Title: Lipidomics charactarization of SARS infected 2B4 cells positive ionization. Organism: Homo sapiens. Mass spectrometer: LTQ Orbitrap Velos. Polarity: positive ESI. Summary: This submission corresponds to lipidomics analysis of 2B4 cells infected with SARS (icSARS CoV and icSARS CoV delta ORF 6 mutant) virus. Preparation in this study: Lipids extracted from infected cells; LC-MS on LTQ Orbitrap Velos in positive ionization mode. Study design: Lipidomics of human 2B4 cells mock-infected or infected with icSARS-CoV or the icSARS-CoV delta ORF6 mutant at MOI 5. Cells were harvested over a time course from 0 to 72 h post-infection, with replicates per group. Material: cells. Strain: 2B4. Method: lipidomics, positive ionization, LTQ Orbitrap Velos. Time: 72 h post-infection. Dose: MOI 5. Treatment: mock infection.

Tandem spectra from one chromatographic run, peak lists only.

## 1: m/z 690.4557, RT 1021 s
mz,intensity
184.0276,32
305.2426,13
341.2743,6
349.1466,9
447.3070,7
505.3273,10
549.5311,23
554.7570,8
587.4413,48
588.4382,7
592.5050,10
599.4182,6
616.4495,6
617.4504,30
629.4077,5
630.2928,5
631.4431,12
634.3995,10
637.4219,6
644.4225,7
653.8040,11
654.5160,8
655.4659,25
660.4066,6
672.3307,100
673.4023,73
680.9871,6
690.4523,46

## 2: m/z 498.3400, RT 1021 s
mz,intensity
104.1068,5
105.1095,2
124.9995,2
184.0729,100
185.0767,39
186.0774,31
239.1273,1
316.1742,1
385.3440,2
441.2146,2
442.2197,10
480.3322,3

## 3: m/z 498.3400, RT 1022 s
mz,intensity
125.0321,1
184.0415,91
185.0453,40
186.0317,24
385.3408,1
428.3007,1
441.2170,15
442.2266,8
455.3400,3
478.3658,4
479.3683,38
480.3438,100
481.2357,4

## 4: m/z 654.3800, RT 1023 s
mz,intensity
109.0228,3
121.0647,22
122.0678,3
133.0857,8
147.0803,9
149.0959,4
151.0154,59
151.0511,2
152.0188,12
153.0125,100
153.0477,4
165.0908,22
166.0940,4
184.0730,4
191.1062,2
195.0413,4
197.0383,7
209.1169,7
233.1533,48
234.1567,12
247.2052,26
248.2087,7
259.1688,7
273.2212,2
285.0912,3
291.2314,34
292.2349,11
293.2380,2

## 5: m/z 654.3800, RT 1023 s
mz,intensity
150.9882,30
152.9851,36
165.0721,14
197.0112,8
209.0727,19
233.1208,31
241.0401,9
247.1866,14
253.0928,9
259.1535,9
283.0684,27
284.0789,16
285.0734,45
291.2106,64
292.2103,26
327.0977,11
329.0910,18
335.2262,44
336.2499,18
379.2487,14
509.2512,20
510.2681,57
511.2348,100
518.3501,30
597.3761,56
598.3886,34
636.4079,68
637.3931,87

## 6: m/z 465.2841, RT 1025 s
mz,intensity
111.0438,2
149.0686,2
167.1086,3
184.0293,5
193.0903,4
195.0623,2
237.1007,7
255.1171,4
353.1968,16
363.1422,4
391.2547,13
395.1508,2
409.2196,7
419.2761,6
429.2872,2
435.3942,1
437.2567,100
437.9700,3
447.2464,21
448.2482,2

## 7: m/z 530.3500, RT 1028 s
mz,intensity
269.1934,2
359.1830,2
379.2283,1
387.2648,7
388.2880,11
389.2569,100
441.3161,7
457.2513,4
474.2614,1
485.3378,6
495.3023,1
511.3436,2
512.3208,8
513.3250,33

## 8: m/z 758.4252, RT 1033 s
mz,intensity
183.9976,55
281.0506,2
289.2042,5
340.0211,4
364.2243,1
367.2616,1
392.2598,4
420.2650,2
493.2533,100
494.1072,3
503.1708,2
529.4564,4
573.3681,13
616.9374,1
617.6617,3
635.4792,2
643.3806,2
667.4001,1
685.3536,2
698.6854,1
699.4888,2
702.3687,2
722.5487,2
723.4733,4
739.8647,2
740.6382,19
741.4118,92
742.4483,1

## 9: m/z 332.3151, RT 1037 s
mz,intensity
86.1155,4
102.0996,1
106.1316,1
118.0532,5
122.0259,100
270.3210,2
284.2608,79
285.2899,2
288.3029,2
296.2390,4
314.2646,55
315.2209,2
332.3199,64

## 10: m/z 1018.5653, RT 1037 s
mz,intensity
209.0956,2
265.2297,9
325.1965,2
493.2596,48
549.3198,52
609.4573,2
741.4321,1
777.4211,100
778.3498,2
793.4548,2
833.4789,79
834.6433,1
895.6857,1
1000.5782,3
1001.5422,29

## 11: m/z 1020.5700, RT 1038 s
mz,intensity
265.1808,8
266.1744,4
327.2303,3
493.4240,13
494.3843,28
495.3357,15
549.3330,12
550.4143,23
551.4059,15
552.5590,2
693.1029,3
741.4318,2
760.9941,2
777.5435,6
778.4328,43
779.4143,100
793.1761,2
793.8300,3
795.4116,5
833.4833,4
834.4858,21
835.5724,66
836.6236,3
883.3949,2
917.5271,2
985.5640,4
1002.3344,8
1003.5715,37

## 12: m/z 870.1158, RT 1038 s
mz,intensity
339.9676,17
468.0466,1
496.0884,100
514.0447,9
851.6317,1
852.5536,2
853.1838,17

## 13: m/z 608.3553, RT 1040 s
mz,intensity
150.9419,22
165.0094,9
191.0644,1
194.9952,6
209.0372,9
235.0874,3
239.0024,6
241.0966,1
247.1265,3
253.0518,7
273.2149,1
279.1378,1
283.0203,28
291.1814,26
297.0728,3
317.1686,1
327.0611,7
335.2078,13
341.1258,2
371.1121,2
379.2239,2
465.1685,100
467.3616,1
551.3434,1
552.3107,7
590.4522,4
591.3315,42
592.0541,2

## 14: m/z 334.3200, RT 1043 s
mz,intensity
74.0861,3
86.0823,2
118.0777,2
122.0511,38
123.0509,12
271.2675,2
284.2770,7
285.2752,100
286.2766,5
289.2691,2
297.2682,4
315.2932,60
316.3208,3

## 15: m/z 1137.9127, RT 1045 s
mz,intensity
332.2933,100
527.5083,7
663.6426,7
796.2441,6
805.6694,4
813.3154,7
889.8476,5
899.5782,10
933.7681,5
937.5708,5
964.5214,5
971.5150,6
994.6168,8
1018.7482,7
1023.5674,6
1038.3606,13
1050.6884,7
1067.5837,8
1068.4381,8
1077.4459,4
1078.6841,6
1081.4918,5
1091.5020,5
1102.0524,12
1102.7400,7
1107.8436,6
1119.5121,11
1120.5280,13

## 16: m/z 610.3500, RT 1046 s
mz,intensity
93.0703,1
107.0258,1
109.0228,4
121.0648,27
122.0681,2
133.0857,4
147.0803,7
149.0960,2
151.0156,28
151.0512,1
152.0189,7
153.0126,100
153.0468,3
163.1116,2
165.0909,24
166.0941,3
184.0731,2
191.1064,1
197.0386,5
209.1169,7
247.2053,23
248.2089,3
249.2117,1
285.0906,3
291.2315,26
292.2349,4
293.2381,2
355.0688,1

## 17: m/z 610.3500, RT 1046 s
mz,intensity
150.9365,7
151.9924,2
152.9283,21
165.0273,10
196.9682,4
209.0441,10
235.0483,3
240.9921,4
247.1497,3
253.0504,7
283.0328,6
284.0491,4
285.0328,28
291.1612,28
292.1532,6
293.1693,2
297.0825,2
329.0605,6
335.1865,12
336.1900,3
341.0700,2
355.0301,6
373.1008,2
465.1638,8
466.1792,22
467.1733,100
592.3636,15
593.3233,45

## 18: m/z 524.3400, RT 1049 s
mz,intensity
124.9520,2
184.0247,100
185.0170,15
186.0038,4
233.1104,1
505.3655,44
506.3552,22

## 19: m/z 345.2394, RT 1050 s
mz,intensity
233.0898,8
239.0137,3
241.1710,2
245.1028,100
245.9673,2
257.0699,2
259.1969,2
261.2022,5
263.1995,2
271.2246,3
273.1693,2
275.1256,3
284.2462,2
285.2747,2
287.1387,2
288.2515,2
289.1531,30
299.2910,5
301.2175,3
303.1950,3
309.1973,5
313.1985,33
315.1869,13
317.2381,5
326.3351,7
327.2159,67
328.2273,6
328.9923,2

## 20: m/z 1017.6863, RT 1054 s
mz,intensity
104.1069,17
184.0730,100
478.3286,5
496.3393,19
504.3433,2
522.3548,4

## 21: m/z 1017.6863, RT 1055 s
mz,intensity
478.3535,16
496.3354,91
497.0012,3
504.3703,11
510.3616,7
522.3546,100
536.3887,6
625.4638,37
679.4185,7
958.7085,2
999.7048,2

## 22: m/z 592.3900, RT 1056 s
mz,intensity
90.0185,30
117.0909,19
133.0642,21
133.0856,100
134.0890,25
147.0800,27
161.0957,50
162.0988,28
175.1114,44
176.1146,30
177.1120,16
189.1270,18
193.1221,25
194.1251,15
205.1217,39
206.1257,33
219.1376,37
220.1409,30
223.1323,17
233.1531,17
237.1473,16
247.2016,16
249.1480,35
250.1509,23
263.1641,23
264.1667,22
291.2311,18
292.2350,27

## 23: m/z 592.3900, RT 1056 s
mz,intensity
208.0875,9
239.0986,15
240.1207,8
252.1233,8
253.1090,8
296.1623,36
297.1492,26
334.2486,8
335.2031,13
381.2416,8
383.3037,9
384.2617,18
397.3268,10
411.2829,8
427.3172,12
428.3056,48
440.3310,18
441.3056,100
444.2592,13
457.2745,10
458.2584,18
472.2596,9
485.3781,14
486.3589,29
501.3364,19
516.3483,49
529.3584,23
575.3395,18

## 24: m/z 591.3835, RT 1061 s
mz,intensity
208.0690,8
239.1226,18
252.1291,10
264.1474,7
266.1435,6
283.1682,8
292.1605,6
296.1679,54
334.1889,15
339.2477,9
352.2219,5
380.2625,8
383.2696,20
396.2607,8
397.2859,8
410.2881,8
427.2995,52
440.3161,100
443.2635,17
456.3357,7
457.2809,18
471.3074,10
484.3733,11
485.3578,29
500.3571,17
515.3381,49
528.3657,20
574.3750,22

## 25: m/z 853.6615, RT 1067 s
mz,intensity
91.1202,2
95.1330,2
104.1073,4
107.0490,7
133.0647,7
135.0802,100
147.0802,3
173.0960,15
184.0731,21
185.0763,3
186.0009,1
191.1046,2
205.1242,1
234.0059,1
238.1502,1
253.9205,1
285.1481,9
325.1794,10
459.2471,3
460.2492,3
466.7737,2
470.1888,1
501.1122,2
559.1403,2
565.1937,2
637.6087,2
719.4072,1
723.5273,2

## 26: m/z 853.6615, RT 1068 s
mz,intensity
184.0111,1
285.1073,5
325.1631,5
459.2461,2
504.3675,2
518.3432,3
519.3738,3
522.3589,100
523.3287,5
524.3513,8
553.2405,2
567.2950,1
569.2793,37
570.3343,6
609.3194,31
610.3250,4
741.4628,3
793.5438,16
794.6033,1
818.5004,2
835.4976,5
836.5402,13
837.6555,2

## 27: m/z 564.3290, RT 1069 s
mz,intensity
150.9816,14
165.0739,4
195.0232,2
209.0842,9
239.0155,3
253.0934,2
283.0541,10
291.2128,6
297.0983,2
327.0820,4
335.2250,5
420.1639,1
421.1592,100
546.6137,2
547.3303,23

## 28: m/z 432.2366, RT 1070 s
mz,intensity
129.0157,5
145.1198,5
165.1287,5
184.0027,5
279.2469,5
288.3279,8
298.2978,4
299.2950,5
312.2935,4
316.2921,11
317.3076,6
320.9753,11
322.9274,9
343.1168,4
343.9960,4
345.3461,8
358.2101,5
361.3197,12
362.3414,8
372.2870,4
376.1738,11
386.3059,4
396.2029,4
397.2040,8
403.2258,3
414.2916,41
415.2000,100
416.0039,16

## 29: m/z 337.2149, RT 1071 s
mz,intensity
107.0788,4
145.0145,1
149.0605,4
201.1077,16
229.1339,3
231.1805,1
243.1371,1
253.1614,1
263.1717,1
267.1277,1
279.1549,2
280.1924,2
281.1279,100
281.7580,5
295.1660,2
301.2531,7
302.2557,3
309.2056,8
318.2445,1
319.2690,24
320.2874,8

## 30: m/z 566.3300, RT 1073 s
mz,intensity
93.0700,1
109.0228,3
121.0647,26
122.0676,2
133.0856,2
147.0802,5
151.0155,13
152.0188,4
153.0125,100
153.0470,3
163.1119,2
165.0908,24
166.0939,2
191.1077,1
197.0387,5
209.1168,9
247.2052,16
285.0910,3
291.2314,19
292.2340,1

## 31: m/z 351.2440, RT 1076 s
mz,intensity
233.1508,1
239.1194,1
245.1507,4
269.1274,2
281.1277,5
295.1822,22
315.2290,19
333.2206,1
351.2439,100

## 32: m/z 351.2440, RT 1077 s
mz,intensity
226.2012,2
239.0977,3
245.1428,2
259.2039,2
267.2303,2
269.1668,1
277.1295,2
281.1354,14
295.1713,100
305.1797,2
307.2769,1
309.2174,2
315.2143,66
316.2550,2
323.2349,3
333.2270,36
334.2355,4

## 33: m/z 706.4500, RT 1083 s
mz,intensity
184.0298,100
184.9374,7
221.1584,2
259.2168,2
305.3718,2
331.2551,2
349.1484,3
521.3528,8
559.2818,4
565.5322,5
575.4263,2
577.3401,14
615.4539,15
619.4589,3
630.3142,4
632.7672,5
633.4696,26
636.4897,2
643.5107,3
650.6633,3
660.4869,5
662.5740,3
670.4030,4
671.3752,13
676.3994,2
688.4308,38
689.4375,34
690.2749,2

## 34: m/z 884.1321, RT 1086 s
mz,intensity
339.9686,15
482.0911,2
510.0737,100
510.9019,2
528.0720,10
867.0388,11

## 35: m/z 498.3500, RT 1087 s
mz,intensity
104.1069,54
105.1102,17
106.1103,2
124.9999,1
167.9792,1
183.0661,2
184.0731,100
185.0768,43
186.0775,29
259.1133,2
270.2765,1
272.1528,1
314.2700,1
347.1360,1
352.8295,1
409.2430,2
421.2635,2
437.2025,5
441.2147,1
442.2195,11
451.2859,1
452.2964,8
461.9508,1
480.3337,12

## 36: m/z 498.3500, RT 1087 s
mz,intensity
104.0692,5
105.0680,2
184.0263,22
185.0278,9
186.0173,5
288.2224,1
409.2669,2
437.1870,4
441.2126,7
442.2094,6
452.2995,10
461.9495,1
478.3380,4
479.3538,36
480.3433,100
481.3094,4

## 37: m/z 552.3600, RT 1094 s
mz,intensity
120.9661,23
124.9997,1
145.9978,3
164.0082,29
184.0733,100
185.0770,35
186.0777,23
195.0028,2
389.3048,39
411.2866,22
491.2538,1
509.2634,25

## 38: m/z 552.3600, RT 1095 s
mz,intensity
163.9559,6
184.0338,43
185.0291,18
186.0354,12
411.2984,7
429.2995,5
491.2633,2
496.2700,3
509.2716,100
509.8921,4
534.2988,8
535.3519,2

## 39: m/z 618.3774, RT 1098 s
mz,intensity
184.0950,2
235.1336,3
279.2642,3
289.1815,3
291.2762,4
319.2929,2
335.1600,4
341.3283,2
364.2516,3
397.2061,3
461.2660,4
475.3412,5
477.3789,4
504.3615,4
513.4579,2
529.3806,4
531.2402,39
536.5977,3
557.5776,2
562.4524,2
572.2223,3
573.4514,4
575.3860,2
582.3408,3
583.3072,5
588.4017,4
600.2761,27
601.3953,100

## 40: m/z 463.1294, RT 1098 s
mz,intensity
125.0038,15
138.1268,13
151.1455,14
157.1665,15
168.1138,15
197.0203,42
246.0058,16
283.1255,17
303.2179,14
309.2971,26
315.2284,34
329.2437,18
351.2051,100
353.2017,74
359.2468,15
378.1203,14
389.1792,94
417.3295,21
423.8736,17
435.3214,33

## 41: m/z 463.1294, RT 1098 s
mz,intensity
196.9843,33
266.2545,3
308.2681,5
309.2943,3
347.2470,5
360.2893,5
361.3607,4
375.3124,3
379.1944,4
381.2086,7
388.4406,4
389.1853,100
390.2019,4
393.2614,4
406.2662,5
407.2027,40
416.3042,4
417.3345,22
419.3039,7
420.2341,22
425.3044,9
427.3440,21
431.3409,15
433.4115,4
435.3179,19
444.2693,17
445.2757,60
446.1678,13

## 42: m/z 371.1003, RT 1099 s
mz,intensity
91.0574,5
149.0441,1
266.9984,2
268.9780,3
281.0502,1
285.0094,38
287.1640,32
299.0617,2
315.0822,1
315.1588,100
325.2163,1
339.0368,1
343.2263,1
355.0695,15

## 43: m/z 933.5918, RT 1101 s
mz,intensity
313.2401,8
339.2469,56
436.3550,8
454.2817,49
462.4089,3
480.3237,100
481.2094,2
665.3220,2
673.6511,5
799.4210,11
800.5079,2
889.7075,1
892.5206,5
915.0065,1
915.6671,8
916.6649,2

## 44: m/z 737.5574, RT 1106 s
mz,intensity
184.0932,9
263.2165,39
323.1732,8
397.2491,12
453.0949,11
477.3176,14
478.3849,9
495.4613,10
498.3130,11
552.6208,11
596.4896,14
600.5980,11
618.3981,9
639.5894,19
664.4687,24
672.4483,12
675.4655,10
676.6088,10
677.5505,35
681.4048,11
691.3707,11
693.6271,10
701.5455,23
702.4877,16
707.4819,9
711.3567,8
719.3737,100
720.4689,98

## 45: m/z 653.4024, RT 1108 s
mz,intensity
184.0213,16
233.1825,6
259.1344,28
291.2502,6
335.1066,45
347.2608,5
377.2352,22
391.1380,81
468.4708,5
485.3026,5
493.3480,23
509.3681,5
522.4159,13
529.3766,15
530.3884,11
541.2527,12
593.4089,5
597.3569,73
598.4442,6
607.5438,8
617.3392,7
618.3272,10
623.5016,7
634.4820,10
635.4340,100
636.3923,34
637.3727,6
638.7466,6

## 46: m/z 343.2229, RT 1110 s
mz,intensity
233.1508,10
261.1458,3
315.2289,70
343.2239,100

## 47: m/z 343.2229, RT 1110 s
mz,intensity
203.1803,3
231.1375,4
233.1097,7
240.1916,16
241.1714,2
243.2468,3
245.1008,4
257.1812,3
259.1608,6
261.1407,4
269.1415,8
273.1497,4
281.3054,3
283.2363,5
285.2590,6
286.1899,10
287.1301,41
297.1850,8
299.1883,5
301.1663,8
307.2338,16
311.2287,6
313.0769,4
315.2134,73
324.3068,14
325.1948,100
326.2043,6
326.9514,16

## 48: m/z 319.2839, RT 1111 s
mz,intensity
89.0391,17
95.0818,2
106.0510,5
107.0536,5
108.0650,3
109.0517,3
121.1254,2
123.1143,2
133.0577,19
137.0706,2
149.0778,2
151.0602,100
179.1177,1
205.1036,2
207.1650,1
221.1396,3
235.1405,2
245.1360,2
249.0982,8
257.2028,23
263.1407,5
273.2165,3
275.2410,2
277.1471,2
283.2055,2
291.1666,2
300.2468,2
301.2238,32

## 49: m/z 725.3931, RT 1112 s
mz,intensity
259.1300,3
333.3250,24
339.9899,16
351.3206,100
361.2280,7
362.2385,6
364.2393,22
365.2289,16
459.3004,1
496.3638,1
540.4573,2
584.5568,1
605.6171,3
627.4981,16
651.5068,1
655.4598,2
666.6072,15
669.3671,3
679.5858,4
681.4788,5
682.5175,4
689.6530,4
690.5101,2
695.5388,3
697.4790,1
707.4017,34
708.3482,62
709.2031,2

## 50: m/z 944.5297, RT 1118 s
mz,intensity
425.3538,14
493.3260,17
549.2563,29
565.2161,14
611.5250,18
684.6349,76
703.4462,23
706.5278,15
759.4531,25
772.6076,17
793.4393,14
808.6699,14
814.4643,15
833.6755,47
843.6841,24
856.2173,26
857.6024,35
866.9737,13
884.7103,14
888.4506,52
900.6182,21
903.7114,19
908.6324,19
909.3519,22
916.0616,30
925.9335,30
926.6893,100
927.3939,43

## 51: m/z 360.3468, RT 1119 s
mz,intensity
88.0668,1
101.0034,2
122.0543,7
132.0630,13
150.0938,5
178.1528,1
241.1530,1
255.2135,34
256.2467,2
260.2924,2
270.2712,3
286.2536,3
298.2832,44
299.2897,3
303.3544,2
304.2653,100
305.1906,3
314.2888,4
315.2321,2
316.3321,4
318.2589,1
324.2899,7
325.2697,3
328.2808,12
332.2196,1
342.2323,31
343.1966,9
360.3419,73
